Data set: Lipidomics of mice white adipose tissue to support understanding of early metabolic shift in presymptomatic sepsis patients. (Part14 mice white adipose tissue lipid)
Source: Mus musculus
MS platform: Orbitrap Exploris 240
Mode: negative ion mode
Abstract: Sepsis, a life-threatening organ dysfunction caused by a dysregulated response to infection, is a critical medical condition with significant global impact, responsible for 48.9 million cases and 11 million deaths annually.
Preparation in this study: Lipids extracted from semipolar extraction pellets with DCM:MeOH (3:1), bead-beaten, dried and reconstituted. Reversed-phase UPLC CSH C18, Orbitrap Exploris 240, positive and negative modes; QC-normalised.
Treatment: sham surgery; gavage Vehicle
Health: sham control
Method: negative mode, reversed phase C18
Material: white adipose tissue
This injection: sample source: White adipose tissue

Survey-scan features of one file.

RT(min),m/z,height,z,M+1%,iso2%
1.58,684.016,4.1e5,1,47,27
1.58,663.958,3.6e5,1,49,97
1.59,502.137,1.7e5,1,26,58
1.62,386.027,1.8e5,1,15,81
1.65,219.175,3.7e5,1,14,-
1.65,700.021,1.7e5,1,61,72
1.67,655.976,2.3e5,1,54,-
1.68,683.057,6.1e5,1,50,36
1.68,567.088,4.3e5,1,50,34
1.68,691.953,3.9e5,1,46,93
1.68,701.982,3.0e5,1,52,74
1.68,232.764,2.2e5,-,-,-
1.69,572.153,1.6e5,-,-,-
1.70,257.819,1.6e5,-,-,-
1.71,547.092,2.1e5,1,43,30
1.71,566.017,1.8e5,1,46,51
1.72,219.845,7.9e5,-,-,-
1.72,210.950,7.7e5,-,-,-
1.72,221.842,5.1e5,-,-,-
1.72,417.188,4.3e5,1,21,-
1.72,217.866,2.8e5,-,-,-
1.72,637.053,2.5e5,1,50,35
1.72,229.874,2.2e5,-,-,-
1.72,225.897,2.0e5,-,-,-
1.72,229.921,2.0e5,-,-,-
1.72,239.949,1.8e5,-,-,-
1.72,431.123,1.6e5,1,39,24
1.72,255.822,1.6e5,-,-,-
1.73,256.955,6.5e5,-,-,-
1.73,215.868,4.1e5,-,-,-
1.73,221.025,3.1e5,-,-,-
1.73,533.041,3.1e5,1,31,23
1.73,426.084,1.8e5,1,36,73
1.73,551.965,1.7e5,1,39,55
1.78,596.010,8.2e5,1,45,64
1.78,606.038,4.7e5,1,45,32
1.79,261.892,1.8e5,-,-,-
1.80,541.980,3.7e5,1,35,48
1.80,516.079,2.9e5,-,-,-
1.80,517.080,1.7e5,1,39,-
1.81,481.969,1.2e6,1,30,78
1.81,445.079,5.5e5,-,-,-
1.81,205.840,4.1e5,-,-,-
1.81,341.049,2.9e5,-,-,-
1.81,506.050,2.7e5,1,42,48
1.81,552.009,2.5e5,1,30,32
1.81,485.964,2.4e5,1,26,10
1.81,440.027,2.1e5,1,41,23
1.81,523.056,1.9e5,1,31,-
1.81,471.941,1.7e5,1,26,92
1.82,626.002,6.2e5,1,48,65
1.82,607.077,5.1e5,1,47,29
1.82,207.837,4.2e5,-,-,-
1.82,581.994,3.1e5,1,49,70
1.82,563.069,2.8e5,1,39,23
1.82,655.061,1.7e5,1,57,39
1.82,592.022,1.7e5,1,34,44
1.82,673.985,1.6e5,1,63,72
1.84,636.031,3.4e5,1,44,35
1.85,447.063,3.8e5,1,31,19
1.85,651.107,1.9e5,1,49,-
1.87,410.108,7.1e5,1,22,63
1.87,357.014,1.5e5,1,31,-
1.88,666.005,4.0e5,1,50,32
1.88,446.085,2.9e5,1,16,-
1.89,655.977,4.1e5,1,55,66
1.89,637.054,3.3e5,1,55,38
1.92,438.059,7.2e5,1,19,91
1.92,448.085,3.6e5,1,23,56
1.92,442.052,2.0e5,1,23,-
1.92,439.192,1.6e5,1,16,-
1.97,596.009,7.8e5,1,45,50
1.97,577.085,6.7e5,1,44,29
1.97,655.976,4.6e5,1,51,-
1.97,637.052,4.0e5,1,53,36
1.97,606.038,3.5e5,-,-,-
1.97,587.978,2.7e5,-,-,-
1.98,585.980,3.2e5,-,-,-
1.99,658.004,4.9e5,1,45,-
1.99,683.006,4.9e5,1,44,74
1.99,699.971,4.4e5,1,70,31
1.99,623.109,4.0e5,-,-,-
1.99,738.016,2.6e5,1,64,73
1.99,230.766,1.8e5,-,-,-
2.00,203.087,9.2e5,-,-,-
2.00,695.976,8.8e5,1,44,104
2.00,730.039,8.2e5,-,-,-
2.00,299.026,6.3e5,-,-,-
2.00,371.066,5.9e5,-,-,-
2.00,701.085,5.4e5,1,49,35
2.00,719.092,4.6e5,1,58,-
2.00,203.074,3.3e5,-,-,-
2.00,372.066,2.6e5,-,-,-
2.00,1051.170,2.2e5,-,-,-
2.00,507.121,2.2e5,-,-,-
2.00,227.495,2.1e5,-,-,-
2.00,762.058,1.8e5,-,-,-
2.01,720.011,1.0e6,1,66,71
2.01,561.131,8.2e5,1,50,37
2.01,607.137,7.3e5,1,59,-
2.01,695.109,5.5e5,1,44,28
2.01,1122.193,4.7e5,1,82,-
2.01,625.105,4.7e5,1,56,36
2.01,664.061,4.2e5,1,65,51
2.01,697.047,2.7e5,-,-,-
2.01,201.071,2.6e5,-,-,-
2.01,606.139,2.4e5,-,-,-
2.01,560.134,2.3e5,-,-,-
2.01,625.031,2.0e5,-,-,-
2.01,570.846,2.0e5,-,-,-
2.01,706.006,1.8e5,-,-,-
2.01,704.002,1.8e5,-,-,-
2.01,743.135,1.6e5,-,-,-
2.02,668.033,8.1e5,1,51,-
2.02,635.059,3.8e5,-,-,-
2.02,732.038,3.7e5,-,-,-
2.02,667.116,3.5e5,1,51,-
2.02,748.044,3.2e5,1,64,55
2.02,627.029,2.6e5,-,-,-
2.02,694.110,2.1e5,-,-,-
2.02,615.118,1.9e5,-,-,-
2.02,681.026,1.8e5,-,-,-
2.02,359.083,1.8e5,-,-,-
2.02,666.993,1.8e5,-,-,-
2.02,624.109,1.7e5,-,-,-
2.02,285.065,1.6e5,-,-,-
2.02,705.005,1.6e5,-,-,-
2.03,731.039,4.0e5,-,-,-
2.03,687.015,2.2e5,-,-,-
2.03,693.134,2.1e5,-,-,-
2.04,327.233,1.1e6,1,22,-
2.04,678.062,4.7e5,1,68,-
2.04,952.262,3.2e5,1,85,-
2.04,693.035,2.8e5,-,-,-
2.04,962.290,2.4e5,-,-,-
2.04,963.292,2.3e5,1,91,-
2.04,933.338,2.2e5,1,48,-
2.05,524.062,6.0e5,1,55,-
2.05,889.369,4.2e5,1,63,44
2.05,474.192,4.1e5,-,-,-
2.05,490.072,2.9e5,-,-,-
2.05,488.075,2.6e5,-,-,-
2.05,862.260,1.7e5,1,74,-
2.06,523.062,1.0e6,-,-,-
2.06,464.163,6.9e5,-,-,-
2.06,445.238,3.5e5,-,-,-
2.06,852.231,2.7e5,1,79,69
2.06,466.160,2.1e5,-,-,-
2.06,493.111,1.7e5,-,-,-
2.07,712.029,2.4e5,1,68,61
2.07,727.105,1.9e5,1,69,-
2.08,702.000,2.2e5,-,-,-
2.11,219.845,6.4e5,-,-,-
2.11,210.950,6.1e5,-,-,-
2.11,256.955,4.9e5,-,-,-
2.11,221.842,3.9e5,-,-,-
2.11,596.009,3.5e5,1,44,56
2.11,207.837,3.4e5,-,-,-
2.11,577.084,3.1e5,1,45,-
2.11,341.049,2.8e5,-,-,-
2.11,606.038,1.7e5,1,48,-
2.12,215.868,3.1e5,-,-,-
2.12,299.002,2.2e5,-,-,-
2.12,217.865,2.0e5,-,-,-
2.12,229.874,1.6e5,-,-,-
2.13,494.105,7.4e5,1,23,-
2.13,221.025,3.3e5,-,-,-
2.14,464.163,1.1e6,1,24,30
2.14,671.099,7.1e5,1,64,41
2.14,523.061,5.4e5,1,45,-
2.14,458.128,5.2e5,-,-,-
2.14,452.139,3.4e5,-,-,-
2.14,477.141,1.7e5,-,-,-
2.15,371.066,8.9e5,1,30,19
2.15,595.101,6.5e5,1,59,39
2.15,417.244,5.7e5,1,23,14
2.16,421.226,1.0e6,1,22,-
2.16,474.192,8.6e5,1,27,-
2.16,672.137,4.8e5,1,31,-
2.16,277.184,4.5e5,1,11,-
2.16,683.504,3.1e5,1,40,-
2.16,542.179,3.0e5,-,-,-
2.16,429.195,2.6e5,1,43,-
2.16,293.179,2.6e5,-,-,-
2.16,734.107,2.3e5,-,-,-
2.17,752.510,1.1e6,1,37,12
2.17,339.200,9.2e5,1,18,-
2.17,297.153,7.8e5,1,21,6
2.17,604.150,6.5e5,1,26,7
2.17,735.520,6.2e5,1,45,14
2.17,265.148,5.1e5,1,12,-
2.17,530.325,4.0e5,1,31,-
2.17,291.200,3.6e5,-,-,-
2.17,440.889,3.3e5,-,-,-
2.17,365.246,3.3e5,1,33,38
2.17,429.266,2.7e5,1,30,-
2.17,1358.056,2.4e5,1,93,38
2.17,751.514,2.4e5,-,-,-
2.17,725.493,2.4e5,1,42,-
2.17,309.174,2.3e5,1,16,-
2.17,248.900,2.0e5,-,-,-
2.17,997.811,1.9e5,1,55,-
2.17,575.197,1.9e5,-,-,-
2.17,513.226,1.8e5,-,-,-
2.17,740.124,1.7e5,1,42,-
2.17,508.876,1.7e5,-,-,-
2.17,305.216,1.6e5,1,19,-
2.17,734.523,1.6e5,-,-,-
2.17,353.200,1.6e5,-,-,-
2.18,495.221,2.9e5,1,31,-
2.18,310.870,1.7e5,-,-,-
2.20,803.396,3.2e5,1,68,79
2.20,801.400,2.7e5,-,-,-
2.22,452.139,3.2e5,-,-,-
2.22,373.045,2.8e5,1,30,28
2.22,239.949,1.9e5,-,-,-
2.22,437.100,1.8e5,-,-,-
2.22,439.096,1.6e5,-,-,-
2.23,494.105,6.8e5,1,23,13
2.23,458.128,4.9e5,1,35,-
2.23,465.207,4.9e5,1,26,-
2.23,494.160,4.1e5,1,24,-
2.23,484.132,3.0e5,1,27,-
2.23,477.141,2.1e5,-,-,-
2.23,437.212,1.7e5,-,-,-
2.23,449.043,1.6e5,-,-,-
2.23,517.241,1.6e5,-,-,-
2.24,635.075,1.1e6,1,54,22
2.24,464.074,5.7e5,1,29,84
2.24,474.103,4.6e5,1,33,60
2.24,584.078,4.5e5,1,50,33
2.24,717.104,3.5e5,1,50,46
2.24,300.026,2.8e5,-,-,-
2.24,301.023,2.2e5,-,-,-
2.24,515.190,1.6e5,1,52,-
2.25,655.976,7.0e5,1,56,65
2.25,666.005,6.7e5,1,53,35
2.25,432.161,2.0e5,-,-,-
2.25,468.068,1.6e5,-,-,-
2.26,637.048,4.8e5,1,53,35
2.26,225.897,2.4e5,-,-,-
2.26,493.242,2.3e5,1,35,-
2.26,680.057,2.0e5,1,69,38
2.26,645.947,1.8e5,1,64,94
2.27,785.092,7.0e5,1,58,-
2.27,707.076,3.7e5,1,60,78
2.27,734.095,3.4e5,1,64,47
2.27,670.029,3.0e5,1,50,-
2.27,414.059,2.4e5,-,-,-
2.27,416.056,2.1e5,1,26,29
2.27,431.032,1.7e5,-,-,-
2.28,651.105,9.2e5,1,49,15
2.28,805.993,5.2e5,1,61,71
2.28,816.021,4.0e5,1,58,46
2.28,787.067,3.2e5,1,70,59
2.28,537.114,2.8e5,1,47,22
2.28,573.090,1.9e5,1,47,56
2.28,683.058,1.8e5,-,-,-
2.28,229.874,1.7e5,-,-,-
2.29,672.005,7.1e5,1,52,70
2.29,653.079,6.0e5,1,51,37
2.29,210.950,5.6e5,-,-,-
2.29,682.035,5.4e5,1,33,26
2.29,256.955,5.0e5,-,-,-
2.29,221.842,4.1e5,-,-,-
2.29,661.978,1.7e5,-,-,-
2.29,701.981,1.6e5,-,-,-
2.30,207.837,3.5e5,-,-,-
2.30,205.840,2.8e5,-,-,-
2.30,217.865,2.6e5,-,-,-
2.30,341.049,2.3e5,-,-,-
2.30,299.002,2.3e5,-,-,-
2.30,663.973,1.7e5,1,53,-
2.30,660.000,1.7e5,1,62,-
2.30,229.920,1.7e5,-,-,-
2.34,549.090,8.7e5,-,-,-
2.34,608.987,7.7e5,-,-,-
2.34,583.986,7.5e5,1,37,-
2.34,550.091,5.4e5,-,-,-
2.35,594.014,9.3e5,1,32,-
2.35,645.992,6.5e5,1,56,61
2.35,551.012,4.9e5,-,-,-
2.35,656.021,4.6e5,-,-,-
2.35,619.015,4.2e5,-,-,-
2.35,464.314,3.0e5,-,-,-
2.35,230.766,1.9e5,-,-,-
2.36,533.118,7.2e5,-,-,-
2.37,203.074,9.2e5,-,-,-
2.37,227.495,4.9e5,-,-,-
2.37,320.886,3.8e5,-,-,-
2.37,297.047,2.7e5,-,-,-
2.38,223.029,1.1e6,-,-,-
2.38,371.065,7.9e5,-,-,-
2.38,379.158,7.6e5,-,-,-
2.38,201.071,7.1e5,-,-,-
2.38,297.153,6.2e5,-,-,-
2.38,372.901,3.7e5,-,-,-
2.39,460.132,1.1e6,-,-,-
2.39,339.199,1.1e6,-,-,-
2.39,421.226,1.0e6,-,-,-
2.39,675.442,7.3e5,-,-,-
2.39,464.153,7.2e5,-,-,-
2.39,444.068,7.2e5,-,-,-
2.39,684.338,6.4e5,-,-,-
2.39,642.395,6.1e5,1,51,-
2.39,466.152,6.0e5,-,-,-
2.39,235.926,5.9e5,-,-,-
2.39,694.367,5.5e5,-,-,-
2.39,502.086,5.1e5,-,-,-
2.39,551.148,5.1e5,-,-,-
2.39,265.148,4.4e5,-,-,-
2.39,277.184,4.2e5,-,-,-
2.39,299.026,3.2e5,-,-,-
2.39,221.889,2.9e5,-,-,-
2.40,441.207,8.0e5,-,-,-
2.40,521.083,6.4e5,1,52,36
2.40,398.132,5.2e5,-,-,-
2.40,249.978,4.5e5,-,-,-
2.40,293.178,2.5e5,-,-,-
2.40,600.119,2.3e5,-,-,-
2.41,408.161,6.0e5,-,-,-
2.41,731.066,5.8e5,-,-,-
2.41,480.150,1.9e5,-,-,-
2.42,373.045,1.1e6,1,31,19
2.43,623.090,9.2e5,1,45,-
2.43,785.092,5.9e5,1,61,-
2.43,652.043,5.7e5,-,-,-
2.43,707.076,5.1e5,1,56,86
2.43,599.059,3.1e5,-,-,-
2.43,415.092,2.3e5,-,-,-
2.43,735.096,2.1e5,-,-,-
2.43,807.991,1.9e5,-,-,-
2.43,595.096,1.9e5,-,-,-
2.43,682.056,1.7e5,-,-,-
2.44,642.015,6.0e5,1,51,67
2.44,680.057,4.8e5,-,-,-
2.44,670.029,4.3e5,1,54,63
2.44,221.025,3.6e5,-,-,-
2.44,805.993,2.9e5,-,-,-
2.44,571.112,1.9e5,-,-,-
2.44,816.022,1.9e5,-,-,-
2.44,365.884,1.8e5,-,-,-
2.46,651.104,4.6e5,1,54,28
2.46,229.874,2.2e5,-,-,-
2.47,445.219,6.7e5,1,19,-
2.47,215.868,4.6e5,-,-,-
2.47,454.115,3.1e5,1,37,53
2.47,444.223,1.9e5,-,-,-
2.47,518.124,1.6e5,-,-,-
2.48,256.955,5.9e5,-,-,-
2.48,444.086,1.9e5,-,-,-
2.51,547.092,2.6e5,1,37,23
2.51,566.017,2.0e5,1,37,53
2.52,419.180,4.1e5,1,30,-
2.56,532.341,9.7e5,1,31,5
2.57,205.840,4.1e5,-,-,-
2.57,207.837,4.0e5,-,-,-
2.59,341.049,2.5e5,-,-,-
2.59,528.127,1.7e5,1,32,104
2.60,607.059,7.2e5,1,39,26
2.60,625.984,5.0e5,1,52,56
2.60,615.955,2.9e5,1,48,93
2.60,636.012,2.4e5,1,39,25
2.61,438.139,1.8e5,-,-,-
2.62,468.150,2.8e5,1,24,54
2.62,255.822,1.7e5,-,-,-
2.63,504.129,2.2e5,1,25,104
2.63,547.092,1.7e5,-,-,-
2.65,680.057,2.0e5,1,64,39
2.67,466.090,1.7e5,1,33,101
2.68,465.304,8.3e5,1,29,-
2.68,671.099,6.9e5,1,61,48
2.68,785.092,3.3e5,1,67,32
2.68,502.111,2.1e5,1,27,82
2.68,805.992,1.8e5,1,63,75
2.68,532.141,1.6e5,1,26,31
2.73,478.110,3.2e5,1,27,10
2.73,448.168,2.3e5,1,24,31
2.73,429.244,2.2e5,1,25,-
2.73,442.132,2.1e5,1,21,-
2.75,474.116,1.1e6,1,25,94
2.78,299.002,2.2e5,-,-,-
2.78,261.892,1.9e5,-,-,-
2.78,600.244,1.8e5,1,34,59
2.79,419.180,4.0e5,1,27,-
2.80,210.950,6.4e5,-,-,-
2.80,221.842,5.1e5,-,-,-
2.80,670.028,5.0e5,1,53,62
2.80,651.103,4.1e5,1,51,35
2.80,680.057,4.0e5,1,62,42
2.80,502.138,1.7e5,1,28,-
2.81,219.845,7.4e5,-,-,-
2.82,440.155,4.3e5,1,18,57
2.82,476.132,3.3e5,1,23,94
2.82,493.242,2.6e5,-,-,-
2.83,217.866,3.0e5,-,-,-
2.83,483.313,2.0e5,1,32,-
2.85,554.143,7.4e5,1,28,91
2.85,564.171,4.3e5,1,24,61
2.85,558.136,2.2e5,1,29,10
